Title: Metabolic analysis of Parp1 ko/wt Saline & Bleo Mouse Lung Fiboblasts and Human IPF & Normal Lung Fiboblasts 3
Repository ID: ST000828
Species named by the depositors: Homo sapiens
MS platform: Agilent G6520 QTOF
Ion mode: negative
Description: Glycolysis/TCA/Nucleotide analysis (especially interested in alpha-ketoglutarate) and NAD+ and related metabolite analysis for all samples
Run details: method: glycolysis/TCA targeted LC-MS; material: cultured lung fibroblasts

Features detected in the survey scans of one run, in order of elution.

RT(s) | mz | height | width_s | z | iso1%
1606 | 338.896 | 6.2e2 | 12 | - | -
1607 | 380.904 | 6.1e2 | 49 | - | -
1607 | 176.978 | 5.9e2 | 9 | - | -
1607 | 297.821 | 5.4e2 | 40 | - | -
1607 | 253.019 | 5.0e2 | 9 | - | -
1608 | 209.065 | 6.5e2 | 27 | - | -
1609 | 313.905 | 7.2e2 | 11 | - | -
1610 | 211.930 | 7.5e2 | 30 | - | -
1610 | 1080.006 | 6.7e2 | 81 | - | -
1611 | 186.973 | 1.0e3 | 29 | - | -
1611 | 364.885 | 7.2e2 | 28 | - | -
1612 | 221.838 | 4.8e2 | 10 | - | -
1613 | 310.901 | 9.9e2 | 74 | - | -
1613 | 160.839 | 5.8e2 | 15 | - | -
1613 | 380.901 | 5.5e2 | 8 | - | -
1614 | 174.057 | 7.4e2 | 22 | - | -
1614 | 470.259 | 7.2e2 | 12 | - | -
1615 | 285.046 | 7.3e2 | 13 | - | -
1615 | 152.934 | 4.8e2 | 17 | - | -
1616 | 292.893 | 1.2e3 | 16 | - | -
1616 | 194.906 | 1.1e3 | 51 | - | -
1616 | 195.810 | 6.4e2 | 17 | - | -
1617 | 299.001 | 6.6e2 | 15 | - | -
1617 | 338.891 | 5.5e2 | 6 | - | -
1617 | 728.993 | 5.0e2 | 22 | - | -
1618 | 259.918 | 6.7e2 | 10 | - | -
1618 | 214.913 | 6.1e2 | 36 | - | -
1619 | 276.931 | 6.9e2 | 4 | - | -
1620 | 116.966 | 8.7e2 | 25 | - | -
1620 | 192.070 | 6.3e2 | 20 | - | -
1620 | 1034.989 | 5.7e2 | 43 | - | -
1620 | 115.075 | 5.7e2 | 23 | - | -
1620 | 325.020 | 5.4e2 | 8 | - | -
1620 | 221.842 | 5.2e2 | 15 | - | -
1621 | 173.077 | 7.2e2 | 75 | - | -
1621 | 197.807 | 5.2e2 | 21 | - | -
1622 | 257.819 | 1.1e3 | 36 | - | -
1622 | 1063.023 | 7.9e2 | 36 | - | -
1622 | 416.275 | 5.0e2 | 13 | - | -
1623 | 176.984 | 8.5e2 | 13 | - | -
1624 | 488.287 | 5.8e2 | 11 | - | -
1624 | 607.377 | 5.0e2 | 16 | - | -
1625 | 281.245 | 6.7e2 | 11 | - | -
1625 | 909.055 | 5.5e2 | 42 | - | -
1625 | 488.280 | 5.0e2 | 17 | - | -
1626 | 581.371 | 5.4e2 | 14 | - | -
1627 | 489.281 | 8.8e2 | 56 | - | -
1627 | 171.102 | 7.7e2 | 35 | - | -
1628 | 199.169 | 7.0e2 | 11 | - | -
1629 | 255.820 | 1.2e3 | 36 | - | -
1629 | 219.844 | 7.4e2 | 33 | - | -
1629 | 607.382 | 5.6e2 | 47 | - | -
1630 | 1010.022 | 6.1e2 | 28 | - | -
1631 | 470.259 | 6.9e2 | 11 | - | -
1631 | 513.298 | 6.2e2 | 21 | - | -
1631 | 444.242 | 6.1e2 | 21 | - | -
1632 | 119.135 | 1.1e3 | 89 | - | -
1632 | 503.276 | 7.8e2 | 34 | - | -
1632 | 265.149 | 7.6e2 | 5 | - | -
1632 | 1034.998 | 7.2e2 | 10 | - | -
1632 | 982.438 | 7.0e2 | 9 | - | -
1632 | 259.918 | 5.7e2 | 13 | - | -
1632 | 663.351 | 5.6e2 | 44 | - | -
1633 | 416.268 | 5.4e2 | 17 | - | -
1634 | 284.266 | 8.0e2 | 10 | - | -
1634 | 661.368 | 7.3e2 | 47 | 1 | 42
1635 | 227.201 | 1.2e3 | 42 | - | -
1635 | 257.922 | 8.0e2 | 9 | - | -
1635 | 221.841 | 5.6e2 | 21 | - | -
1635 | 390.251 | 5.5e2 | 11 | - | -
1635 | 297.241 | 5.4e2 | 11 | - | -
1636 | 253.215 | 7.4e2 | 19 | - | -
1636 | 343.073 | 5.8e2 | 5 | - | -
1636 | 285.045 | 5.0e2 | 24 | - | -
1638 | 433.294 | 1.0e3 | 52 | - | -
1638 | 503.269 | 6.9e2 | 20 | - | -
1638 | 129.090 | 6.8e2 | 14 | - | -
1638 | 174.056 | 6.6e2 | 35 | - | -
1638 | 459.307 | 5.5e2 | 10 | - | -
1638 | 437.271 | 5.0e2 | 11 | - | -
1638 | 223.017 | 4.8e2 | 5 | - | -
1639 | 351.218 | 9.5e2 | 17 | - | -
1639 | 279.230 | 6.0e2 | 19 | - | -
1639 | 488.285 | 5.4e2 | 4 | - | -
1639 | 290.902 | 5.4e2 | 28 | - | -
1640 | 284.268 | 9.1e2 | 32 | - | -
1640 | 271.083 | 6.3e2 | 28 | - | -
1640 | 255.373 | 6.1e2 | 6 | - | -
1641 | 292.889 | 9.6e2 | 9 | - | -
1641 | 463.272 | 5.3e2 | 6 | - | -
1641 | 260.916 | 5.1e2 | 8 | - | -
1642 | 325.183 | 1.3e3 | 29 | - | -
1642 | 294.183 | 6.0e2 | 16 | - | -
1642 | 909.055 | 4.9e2 | 23 | - | -
1643 | 212.928 | 6.6e2 | 8 | - | -
1643 | 529.282 | 5.9e2 | 11 | - | -
1643 | 463.280 | 5.3e2 | 10 | - | -
1643 | 982.623 | 4.8e2 | 9 | - | -
1644 | 257.920 | 8.6e2 | 13 | - | -
1644 | 313.905 | 5.6e2 | 9 | - | -
1644 | 136.890 | 5.2e2 | 33 | - | -
1644 | 423.087 | 5.2e2 | 9 | - | -
1645 | 265.147 | 8.3e2 | 23 | - | -
1645 | 211.931 | 5.9e2 | 36 | - | -
1645 | 868.002 | 5.4e2 | 32 | - | -
1646 | 249.160 | 6.4e2 | 44 | - | -
1646 | 219.843 | 5.6e2 | 31 | - | -
1646 | 419.007 | 5.1e2 | 11 | - | -
1648 | 332.919 | 7.3e2 | 10 | - | -
1648 | 366.886 | 6.2e2 | 36 | - | -
1648 | 177.037 | 5.9e2 | 19 | - | -
1648 | 728.992 | 5.6e2 | 19 | - | -
1648 | 192.070 | 5.2e2 | 14 | - | -
1649 | 281.249 | 1.0e3 | 9 | - | -
1649 | 501.265 | 5.6e2 | 21 | - | -
1650 | 281.246 | 7.8e2 | 11 | - | -
1650 | 312.171 | 5.6e2 | 23 | - | -
1650 | 255.378 | 5.2e2 | 9 | - | -
1652 | 364.884 | 7.1e2 | 7 | - | -
1652 | 249.163 | 5.7e2 | 9 | - | -
1652 | 729.000 | 5.5e2 | 7 | - | -
1653 | 116.968 | 8.3e2 | 30 | - | -
1653 | 503.276 | 6.1e2 | 18 | - | -
1653 | 305.018 | 5.5e2 | 25 | - | -
1653 | 1036.058 | 5.0e2 | 14 | - | -
1653 | 1177.235 | 5.0e2 | 90 | - | -
1654 | 132.998 | 5.0e2 | 7 | - | -
1655 | 208.069 | 1.1e3 | 79 | - | -
1655 | 199.170 | 5.6e2 | 16 | - | -
1655 | 417.070 | 5.4e2 | 46 | - | -
1656 | 292.889 | 1.0e3 | 49 | - | -
1656 | 186.973 | 7.9e2 | 27 | - | -
1656 | 351.220 | 6.7e2 | 34 | - | -
1657 | 310.901 | 9.9e2 | 46 | - | -
1658 | 325.017 | 8.7e2 | 50 | - | -
1658 | 177.042 | 6.1e2 | 19 | - | -
1658 | 236.178 | 5.9e2 | 22 | - | -
1659 | 1008.007 | 9.3e2 | 37 | - | -
1659 | 223.020 | 6.0e2 | 7 | - | -
1660 | 171.102 | 9.6e2 | 15 | - | -
1660 | 1080.009 | 6.2e2 | 16 | - | -
1661 | 661.371 | 5.1e2 | 14 | - | -
1662 | 255.820 | 7.6e2 | 24 | - | -
1663 | 156.946 | 5.7e2 | 22 | - | -
1663 | 515.291 | 5.1e2 | 10 | - | -
1665 | 982.284 | 9.1e2 | 4 | - | -
1665 | 274.051 | 5.8e2 | 9 | - | -
1665 | 335.896 | 5.3e2 | 11 | - | -
1666 | 435.083 | 5.7e2 | 15 | - | -
1666 | 268.155 | 5.4e2 | 24 | - | -
1666 | 423.093 | 4.8e2 | 19 | - | -
1667 | 364.884 | 9.0e2 | 9 | - | -
1667 | 211.062 | 5.2e2 | 22 | - | -
1667 | 176.983 | 5.2e2 | 12 | - | -
1667 | 186.974 | 4.9e2 | 10 | - | -
1668 | 174.987 | 8.3e2 | 17 | - | -
1668 | 248.044 | 7.0e2 | 19 | - | -
1668 | 489.280 | 6.2e2 | 47 | - | -
1668 | 176.985 | 5.8e2 | 7 | - | -
1668 | 470.253 | 5.7e2 | 57 | - | -
1668 | 866.003 | 5.4e2 | 11 | - | -
1668 | 271.084 | 4.9e2 | 9 | - | -
1669 | 174.057 | 7.1e2 | 25 | - | -
1669 | 305.019 | 6.3e2 | 8 | - | -
1669 | 339.027 | 6.0e2 | 24 | - | -
1670 | 271.157 | 9.0e2 | 51 | - | -
1670 | 287.911 | 8.9e2 | 52 | - | -
1670 | 177.038 | 6.3e2 | 17 | - | -
1671 | 1063.017 | 6.2e2 | 38 | - | -
1671 | 311.905 | 6.0e2 | 17 | - | -
1671 | 196.905 | 5.4e2 | 19 | - | -
1672 | 989.018 | 6.5e2 | 10 | - | -
1672 | 882.022 | 5.8e2 | 44 | - | -
1673 | 271.160 | 8.3e2 | 14 | - | -
1673 | 199.167 | 7.2e2 | 30 | - | -
1673 | 272.884 | 7.2e2 | 10 | - | -
1673 | 305.021 | 6.5e2 | 12 | - | -
1673 | 129.089 | 6.4e2 | 19 | - | -
1673 | 259.919 | 5.9e2 | 30 | - | -
1673 | 263.051 | 5.3e2 | 9 | - | -
1673 | 257.240 | 4.8e2 | 10 | - | -
1674 | 257.236 | 6.4e2 | 22 | - | -
1674 | 257.921 | 6.3e2 | 15 | - | -
1674 | 152.932 | 5.9e2 | 19 | - | -
1675 | 129.091 | 8.9e2 | 84 | - | -
1675 | 236.181 | 7.1e2 | 7 | - | -
1675 | 211.931 | 7.0e2 | 18 | - | -
1675 | 214.912 | 6.2e2 | 16 | - | -
1676 | 227.200 | 1.3e3 | 31 | - | -
1676 | 249.974 | 5.0e2 | 40 | - | -
1677 | 433.296 | 6.7e2 | 30 | - | -
1677 | 195.033 | 5.2e2 | 12 | - | -
1677 | 435.080 | 5.0e2 | 15 | - | -
1678 | 581.957 | 8.7e2 | 63 | - | -
1678 | 281.246 | 8.5e2 | 21 | - | -
1678 | 274.053 | 6.4e2 | 14 | - | -
1678 | 192.067 | 5.5e2 | 8 | - | -
1678 | 884.008 | 4.8e2 | 29 | - | -
1679 | 364.889 | 1.1e3 | 50 | - | -
1679 | 693.969 | 7.6e2 | 23 | - | -
1680 | 314.907 | 8.1e2 | 12 | - | -
1680 | 276.931 | 4.9e2 | 8 | - | -
1681 | 233.924 | 1.3e3 | 71 | - | -
1681 | 332.914 | 9.9e2 | 67 | - | -
1681 | 253.215 | 8.1e2 | 36 | - | -
1681 | 212.926 | 5.9e2 | 27 | - | -
1682 | 263.055 | 8.8e2 | 11 | - | -
1682 | 236.174 | 5.3e2 | 9 | - | -
1683 | 265.145 | 8.9e2 | 11 | - | -
1683 | 331.916 | 5.1e2 | 46 | - | -
1684 | 257.820 | 6.2e2 | 6 | - | -
1684 | 195.027 | 5.0e2 | 11 | - | -
1685 | 314.902 | 6.1e2 | 9 | - | -
1686 | 116.968 | 7.3e2 | 27 | - | -
1686 | 186.972 | 6.7e2 | 62 | - | -
1686 | 271.083 | 5.0e2 | 6 | - | -
1687 | 325.187 | 9.1e2 | 7 | - | -
1687 | 311.908 | 7.0e2 | 10 | - | -
1687 | 968.997 | 5.0e2 | 9 | - | -
1687 | 259.922 | 5.8e2 | 16 | - | -
1688 | 155.947 | 7.2e2 | 75 | - | -
1688 | 268.154 | 5.5e2 | 13 | - | -
1689 | 176.986 | 6.4e2 | 36 | - | -
1689 | 435.087 | 6.1e2 | 8 | - | -
1689 | 257.235 | 5.9e2 | 7 | - | -
1691 | 257.925 | 6.4e2 | 17 | - | -
1691 | 214.915 | 5.8e2 | 12 | - | -
1692 | 272.881 | 7.5e2 | 16 | - | -
1694 | 249.156 | 5.8e2 | 9 | - | -
1694 | 174.060 | 5.3e2 | 17 | - | -
1695 | 314.908 | 7.5e2 | 9 | - | -
1695 | 287.907 | 6.6e2 | 7 | - | -
1695 | 1080.004 | 5.9e2 | 38 | - | -
1696 | 263.052 | 9.0e2 | 31 | - | -
1696 | 248.045 | 7.7e2 | 11 | - | -
1696 | 236.172 | 6.4e2 | 8 | - | -
1696 | 130.086 | 4.8e2 | 7 | - | -
1697 | 351.220 | 6.5e2 | 21 | - | -
1697 | 250.978 | 6.3e2 | 19 | - | -
1697 | 259.918 | 5.1e2 | 14 | - | -
1698 | 310.901 | 7.4e2 | 10 | - | -
1698 | 209.067 | 6.1e2 | 22 | - | -
1698 | 152.934 | 5.2e2 | 15 | - | -
1698 | 366.882 | 5.1e2 | 27 | - | -
1698 | 192.070 | 5.0e2 | 10 | - | -
1699 | 1008.004 | 9.2e2 | 34 | - | -
1699 | 311.912 | 5.9e2 | 15 | - | -
1700 | 281.247 | 9.3e2 | 22 | - | -
1700 | 177.043 | 6.1e2 | 5 | - | -
1700 | 236.182 | 6.0e2 | 11 | - | -
1701 | 314.903 | 6.3e2 | 7 | - | -
1702 | 287.911 | 7.9e2 | 24 | - | -
1702 | 248.040 | 7.1e2 | 10 | - | -
1702 | 312.169 | 4.9e2 | 6 | - | -
1703 | 250.040 | 4.9e2 | 9 | - | -
1703 | 366.880 | 4.8e2 | 22 | - | -
1704 | 121.030 | 8.6e2 | 11 | - | -
1704 | 214.913 | 5.0e2 | 29 | - | -
1705 | 209.935 | 1.1e3 | 18 | - | -
1705 | 212.930 | 5.7e2 | 16 | - | -
1705 | 257.236 | 5.0e2 | 18 | - | -
1706 | 265.149 | 9.7e2 | 24 | - | -
1706 | 982.291 | 8.3e2 | 6 | - | -
1706 | 274.052 | 6.1e2 | 22 | - | -
1706 | 1032.007 | 5.1e2 | 6 | - | -
1707 | 156.945 | 6.4e2 | 25 | - | -
1707 | 294.177 | 4.8e2 | 5 | - | -
1708 | 255.818 | 7.1e2 | 16 | - | -
1708 | 380.984 | 5.1e2 | 18 | - | -
1709 | 271.155 | 7.6e2 | 12 | - | -
1709 | 211.930 | 7.0e2 | 25 | - | -
1709 | 603.956 | 5.8e2 | 25 | - | -
1709 | 259.920 | 5.3e2 | 24 | - | -
1710 | 257.819 | 5.8e2 | 31 | - | -
1711 | 281.251 | 7.2e2 | 7 | - | -
1711 | 130.089 | 4.9e2 | 18 | - | -
1712 | 128.034 | 1.2e3 | 17 | - | -
1712 | 272.883 | 7.9e2 | 38 | - | -
1712 | 1008.016 | 6.8e2 | 6 | - | -
1712 | 113.021 | 6.7e2 | 11 | - | -
1712 | 1036.061 | 4.8e2 | 9 | - | -
1714 | 262.060 | 5.3e2 | 11 | - | -
1715 | 171.100 | 9.2e2 | 27 | - | -
1716 | 248.042 | 8.6e2 | 10 | - | -
1716 | 257.925 | 8.5e2 | 31 | - | -
1717 | 209.066 | 6.8e2 | 20 | - | -
1717 | 305.017 | 5.2e2 | 9 | - | -
1718 | 196.902 | 5.0e2 | 8 | - | -
1719 | 364.885 | 6.6e2 | 9 | - | -
1720 | 171.102 | 9.2e2 | 21 | - | -
1720 | 435.082 | 7.4e2 | 33 | - | -
1720 | 417.077 | 7.3e2 | 12 | - | -
1720 | 225.079 | 4.8e2 | 4 | - | -
1721 | 1008.007 | 9.4e2 | 20 | - | -
1721 | 994.024 | 5.9e2 | 115 | - | -
1721 | 423.087 | 5.1e2 | 27 | - | -
1722 | 325.182 | 9.1e2 | 15 | - | -
1722 | 265.146 | 8.8e2 | 25 | - | -
1722 | 211.064 | 5.1e2 | 30 | - | -
1722 | 351.216 | 4.8e2 | 22 | - | -
1723 | 314.907 | 7.6e2 | 20 | - | -
1724 | 116.073 | 6.1e2 | 14 | - | -
1724 | 212.929 | 5.3e2 | 30 | - | -
1725 | 281.247 | 8.6e2 | 30 | - | -
1725 | 183.004 | 5.3e2 | 11 | - | -
1725 | 249.971 | 4.9e2 | 31 | - | -
1726 | 234.924 | 1.0e3 | 19 | - | -
1727 | 310.902 | 7.1e2 | 29 | - | -
1727 | 223.020 | 5.8e2 | 24 | - | -
1727 | 195.029 | 5.0e2 | 8 | - | -
1728 | 325.016 | 8.5e2 | 67 | - | -
1728 | 757.980 | 5.1e2 | 40 | - | -
1729 | 248.044 | 8.4e2 | 19 | - | -
1729 | 257.239 | 5.6e2 | 36 | - | -
1729 | 176.992 | 5.5e2 | 10 | - | -
1730 | 174.988 | 8.3e2 | 23 | - | -
1730 | 314.903 | 6.7e2 | 6 | - | -
1730 | 364.891 | 6.5e2 | 17 | - | -
1730 | 969.003 | 5.9e2 | 43 | - | -
1730 | 259.923 | 5.1e2 | 11 | - | -
1731 | 177.038 | 7.7e2 | 14 | - | -
1731 | 366.883 | 6.1e2 | 10 | - | -
1732 | 305.021 | 7.0e2 | 32 | - | -
1732 | 1036.072 | 4.9e2 | 13 | - | -
1732 | 249.160 | 4.8e2 | 9 | - | -
1733 | 332.916 | 7.3e2 | 60 | - | -
1733 | 130.087 | 6.1e2 | 32 | - | -
1733 | 909.052 | 4.9e2 | 10 | - | -
1734 | 257.816 | 5.0e2 | 16 | - | -
1735 | 241.215 | 1.2e3 | 18 | - | -
1736 | 121.032 | 9.2e2 | 41 | - | -
1736 | 279.232 | 5.1e2 | 12 | - | -
1737 | 129.089 | 8.9e2 | 5 | - | -
1737 | 276.931 | 5.7e2 | 22 | - | -
1737 | 1010.014 | 5.5e2 | 39 | - | -
1738 | 263.051 | 8.0e2 | 19 | - | -
1738 | 941.001 | 6.0e2 | 54 | - | -
1738 | 183.002 | 5.5e2 | 11 | - | -
1739 | 417.074 | 6.8e2 | 25 | - | -
1739 | 796.019 | 5.2e2 | 84 | - | -
1740 | 271.085 | 6.2e2 | 9 | - | -
1741 | 292.889 | 8.9e2 | 25 | - | -
1741 | 325.186 | 7.2e2 | 5 | - | -
1741 | 142.019 | 5.0e2 | 7 | - | -
1742 | 435.083 | 9.3e2 | 47 | - | -
1742 | 989.016 | 4.8e2 | 14 | - | -
1743 | 208.071 | 1.2e3 | 112 | - | -
1743 | 330.918 | 1.2e3 | 21 | - | -
1743 | 298.999 | 9.6e2 | 12 | - | -
1743 | 287.909 | 6.7e2 | 9 | - | -
1743 | 396.863 | 5.1e2 | 18 | - | -
1744 | 209.934 | 1.1e3 | 28 | - | -
1747 | 423.090 | 5.1e2 | 17 | - | -
1747 | 305.248 | 5.1e2 | 8 | - | -
1748 | 233.923 | 1.1e3 | 33 | - | -
1749 | 728.994 | 9.8e2 | 89 | - | -
1749 | 234.923 | 8.1e2 | 6 | - | -
1749 | 257.925 | 7.6e2 | 26 | - | -
1749 | 177.039 | 7.0e2 | 12 | - | -
1749 | 183.006 | 6.0e2 | 9 | - | -
1750 | 121.031 | 9.7e2 | 13 | - | -
1750 | 249.975 | 5.5e2 | 19 | - | -
1751 | 263.051 | 7.6e2 | 7 | - | -
1752 | 265.147 | 7.7e2 | 12 | - | -
1752 | 994.028 | 6.6e2 | 70 | - | -
1752 | 1043.031 | 5.1e2 | 8 | - | -
1752 | 176.984 | 5.0e2 | 6 | - | -
1753 | 171.102 | 8.1e2 | 15 | - | -
1753 | 156.944 | 5.5e2 | 26 | - | -
1754 | 193.055 | 1.3e3 | 13 | - | -
1754 | 253.217 | 7.9e2 | 8 | - | -
1754 | 223.020 | 5.9e2 | 40 | - | -
1755 | 121.034 | 1.1e3 | 5 | - | -
1755 | 209.064 | 5.8e2 | 10 | - | -
1755 | 357.929 | 5.4e2 | 19 | - | -
1756 | 1005.969 | 1.3e3 | 141 | - | -
1756 | 259.917 | 5.1e2 | 6 | - | -
1757 | 199.170 | 8.2e2 | 29 | - | -
1757 | 209.068 | 6.9e2 | 23 | - | -
1757 | 269.244 | 6.3e2 | 17 | - | -
1757 | 298.998 | 4.9e2 | 8 | - | -
1758 | 305.018 | 5.4e2 | 9 | - | -
1760 | 1036.063 | 4.8e2 | 11 | - | -
1762 | 174.955 | 1.2e3 | 14 | - | -
1762 | 940.995 | 5.8e2 | 19 | - | -
1762 | 225.073 | 4.8e2 | 5 | - | -
1763 | 257.921 | 5.1e2 | 7 | - | -
1764 | 330.917 | 1.2e3 | 72 | - | -
1764 | 136.892 | 5.9e2 | 20 | - | -
1764 | 271.089 | 5.9e2 | 13 | - | -
1764 | 297.242 | 5.4e2 | 7 | - | -
1765 | 351.220 | 5.6e2 | 62 | - | -
1766 | 325.181 | 7.0e2 | 9 | - | -
1766 | 183.007 | 5.3e2 | 23 | - | -
1767 | 152.933 | 6.5e2 | 26 | - | -
1767 | 257.820 | 4.9e2 | 12 | - | -
1768 | 136.935 | 1.2e3 | 70 | - | -
1768 | 263.055 | 7.5e2 | 5 | - | -
1769 | 603.959 | 6.3e2 | 38 | - | -
1769 | 259.920 | 5.4e2 | 19 | - | -
